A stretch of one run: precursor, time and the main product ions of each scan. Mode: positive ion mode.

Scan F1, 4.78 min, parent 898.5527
74.097|999,
75.100|45,
147.185|205,
170.953|45,
183.163|740,
185.159|678,
219.968|111,
294.225|90,
301.012|44,
309.086|42,
321.107|46,
355.016|51,
401.295|69,
403.293|195,
405.287|156,
898.549|47

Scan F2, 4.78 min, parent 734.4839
74.097|999,
147.186|130,
183.162|582,
184.166|41,
185.159|538,
294.225|43

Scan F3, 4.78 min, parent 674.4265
74.097|999,
80.949|34,
147.186|141,
183.163|922,
185.160|225,
292.228|37,
303.334|36,
316.188|30

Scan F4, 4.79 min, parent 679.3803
74.097|675,
96.079|85,
132.055|999,
134.052|235,
147.185|41,
183.162|224,
185.159|68,
205.144|177,
207.140|50,
241.121|149,
243.118|73,
350.186|76,
352.184|87

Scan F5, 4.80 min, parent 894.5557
74.097|838,
147.186|169,
183.162|999,
185.159|338,
292.229|68,
294.226|65,
401.294|168,
403.291|251,
405.292|48

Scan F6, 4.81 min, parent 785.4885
74.097|999,
147.186|144,
183.163|860,
185.159|363,
217.917|154,
217.943|45,
292.230|64,
294.225|53,
303.326|49,
403.291|109,
507.653|31,
536.090|31,
613.244|34,
765.243|33

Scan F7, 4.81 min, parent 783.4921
74.097|991,
147.185|106,
153.978|32,
183.162|999,
185.160|209,
210.034|31,
292.227|86,
303.312|50,
303.347|56,
401.294|81,
403.291|67,
764.735|39

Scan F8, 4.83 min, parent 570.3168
74.097|910,
80.948|30,
96.079|152,
132.055|999,
134.052|253,
183.162|148,
205.144|96,
241.120|49,
243.117|63,
303.336|92,
552.742|30

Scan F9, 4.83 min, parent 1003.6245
74.097|636,
147.186|141,
148.838|33,
183.162|999,
185.160|268,
205.112|32,
220.101|119,
292.229|41,
294.226|54,
401.293|281,
403.291|304,
405.285|55,
691.205|31

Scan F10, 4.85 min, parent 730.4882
59.050|35,
74.097|999,
147.186|137,
183.162|871,
185.159|174,
292.228|40

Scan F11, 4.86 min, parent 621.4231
74.097|999,
147.186|100,
183.162|510,
185.159|127

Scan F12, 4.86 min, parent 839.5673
74.097|142,
123.886|20,
153.027|23,
167.868|21,
183.163|105,
367.426|21,
490.876|24,
533.796|23,
839.571|999

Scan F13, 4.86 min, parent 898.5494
74.097|999,
78.001|40,
147.185|121,
148.193|40,
173.213|40,
177.786|43,
183.162|667,
184.165|45,
185.159|649,
292.227|46,
294.227|102,
296.223|49,
303.345|107,
401.080|41,
401.292|51,
403.290|208,
405.286|203,
474.843|43,
509.563|39,
620.304|47,
668.026|41,
722.696|42

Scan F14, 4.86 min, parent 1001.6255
74.097|570,
147.186|168,
166.811|31,
183.162|999,
185.159|109,
203.892|32,
215.822|34,
292.227|68,
303.310|40,
303.344|66,
401.294|356,
403.290|160,
526.706|35,
690.858|36

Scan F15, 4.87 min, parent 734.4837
74.097|999,
147.186|139,
183.162|514,
185.159|497,
294.224|36

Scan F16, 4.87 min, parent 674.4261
74.097|999,
147.185|115,
183.162|738,
185.159|137,
222.222|55

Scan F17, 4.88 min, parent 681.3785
59.050|37,
74.097|899,
96.079|105,
132.055|999,
134.052|427,
147.186|58,
183.163|214,
185.159|130,
198.096|31,
205.145|174,
207.141|99,
220.871|37,
220.893|92,
241.120|128,
243.118|156,
316.321|116,
350.187|53,
352.183|110

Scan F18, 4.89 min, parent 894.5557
74.097|830,
147.186|155,
183.162|999,
185.159|338,
292.227|71,
294.224|48,
401.294|163,
403.292|246,
405.289|50

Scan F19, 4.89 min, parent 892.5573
74.097|715,
147.186|138,
183.162|999,
185.159|138,
292.228|80,
401.294|225,
403.292|156

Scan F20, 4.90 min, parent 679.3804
74.097|859,
96.079|88,
132.055|999,
134.052|216,
147.185|48,
183.162|188,
185.159|57,
205.144|170,
241.121|135,
243.117|81,
303.310|37,
350.188|89,
352.183|62

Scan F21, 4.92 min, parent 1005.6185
74.097|757,
94.866|38,
103.952|39,
147.186|163,
183.162|999,
185.159|433,
222.751|57,
294.227|85,
401.295|201,
403.292|429,
405.286|165,
459.367|43

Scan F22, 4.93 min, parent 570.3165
59.050|64,
74.097|842,
96.079|138,
132.055|999,
134.052|292,
183.161|121,
205.144|90,
220.211|105,
241.122|70,
303.344|31

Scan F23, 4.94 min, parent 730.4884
74.097|999,
147.186|128,
183.162|766,
185.159|147,
292.228|31

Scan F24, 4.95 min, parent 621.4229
74.097|999,
147.186|100,
183.162|539,
185.159|122

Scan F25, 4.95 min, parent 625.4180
74.097|999,
147.186|105,
183.163|261,
185.159|363

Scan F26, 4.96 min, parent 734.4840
74.097|999,
147.186|156,
183.162|590,
184.166|40,
185.159|551,
294.225|46

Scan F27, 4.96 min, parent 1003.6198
72.033|41,
74.097|688,
90.945|40,
102.964|40,
147.185|93,
183.162|999,
185.159|254,
292.226|80,
303.345|111,
401.293|266,
403.290|271

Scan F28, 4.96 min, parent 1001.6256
74.097|552,
132.080|45,
147.185|166,
183.162|999,
185.159|120,
221.756|46,
221.777|71,
289.184|44,
292.227|77,
401.294|288,
403.288|160,
438.928|38

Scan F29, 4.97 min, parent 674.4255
59.050|49,
74.097|999,
89.060|35,
147.186|84,
183.162|791,
185.159|135,
217.868|155,
303.310|44

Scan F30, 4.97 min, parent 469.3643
57.071|107,
59.050|127,
74.097|999,
248.106|43,
303.325|93,
304.170|63,
384.156|30

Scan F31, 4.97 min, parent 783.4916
74.097|844,
147.186|118,
183.162|999,
185.160|153,
217.132|34,
276.171|33,
292.230|96,
388.823|36,
401.293|116,
403.290|99,
421.926|34

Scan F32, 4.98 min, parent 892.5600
74.097|747,
117.091|63,
147.186|138,
183.162|999,
185.160|139,
292.228|87,
401.294|261,
403.291|163

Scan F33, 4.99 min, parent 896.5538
74.097|995,
75.100|30,
147.186|184,
183.163|999,
184.166|52,
185.160|536,
292.227|76,
294.225|76,
303.331|37,
401.294|69,
403.293|252,
405.291|136

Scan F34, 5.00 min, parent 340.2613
57.071|126,
74.097|999,
98.985|414,
155.047|75

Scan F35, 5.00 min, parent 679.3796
74.097|670,
96.079|98,
132.055|999,
134.052|190,
147.185|61,
183.163|209,
185.159|61,
205.144|158,
207.141|40,
241.121|121,
243.118|77,
350.189|79,
352.183|67

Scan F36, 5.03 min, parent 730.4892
74.097|999,
147.186|133,
183.162|915,
185.159|200,
292.228|51,
403.292|30

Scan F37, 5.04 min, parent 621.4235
74.097|999,
147.186|101,
183.162|507,
185.159|126

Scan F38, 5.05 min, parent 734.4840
74.097|999,
147.186|160,
183.162|584,
184.166|41,
185.159|599,
294.225|49

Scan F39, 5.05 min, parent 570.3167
74.097|773,
96.079|128,
132.055|999,
134.052|248,
183.162|111,
205.143|93,
219.190|116,
241.122|40,
243.119|43

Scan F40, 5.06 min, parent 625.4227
74.097|999,
75.100|34,
147.186|91,
183.162|269,
185.159|382

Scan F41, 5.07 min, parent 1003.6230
74.097|999,
75.101|54,
147.185|163,
183.162|874,
185.160|229,
232.861|48,
303.316|52,
401.293|224,
403.291|321,
779.913|60

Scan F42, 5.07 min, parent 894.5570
74.097|999,
147.186|179,
183.162|986,
185.159|285,
218.045|89,
292.229|61,
294.224|38,
401.295|150,
403.292|183,
405.284|39

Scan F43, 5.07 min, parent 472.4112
57.071|111,
59.050|65,
74.097|999,
86.097|132,
91.113|35,
91.898|38,
132.140|36,
225.099|61,
298.206|35,
468.481|40

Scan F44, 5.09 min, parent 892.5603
74.097|980,
147.186|153,
183.162|999,
185.160|127,
219.888|69,
292.228|80,
401.294|271,
403.290|139

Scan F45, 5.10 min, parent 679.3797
74.097|621,
96.079|72,
132.055|999,
134.052|195,
147.185|45,
183.162|207,
185.159|67,
205.145|156,
241.121|126,
243.117|48,
350.186|66,
352.183|57,
650.423|43

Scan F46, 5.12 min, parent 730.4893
74.097|999,
147.186|131,
183.162|855,
185.159|162,
292.228|44

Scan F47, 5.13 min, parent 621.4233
74.097|999,
147.186|93,
183.162|487,
185.159|127

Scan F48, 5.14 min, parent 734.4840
74.097|999,
75.100|31,
147.186|154,
183.162|576,
185.159|539,
294.225|42

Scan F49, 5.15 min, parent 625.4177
74.097|999,
75.100|31,
147.185|93,
183.162|246,
185.159|360

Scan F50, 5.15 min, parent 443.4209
57.071|101,
74.097|999,
158.061|35,
221.143|69,
397.325|40

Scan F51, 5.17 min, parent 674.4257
59.050|211,
74.097|999,
80.948|41,
89.060|31,
117.091|63,
127.094|31,
147.186|91,
183.162|671,
185.160|140,
217.766|190,
217.791|47,
303.331|48,
674.433|43

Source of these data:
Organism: Bacillus subtilis
This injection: treatment: untreated control
Data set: ChemProp2-Xenobiotic Metabolism
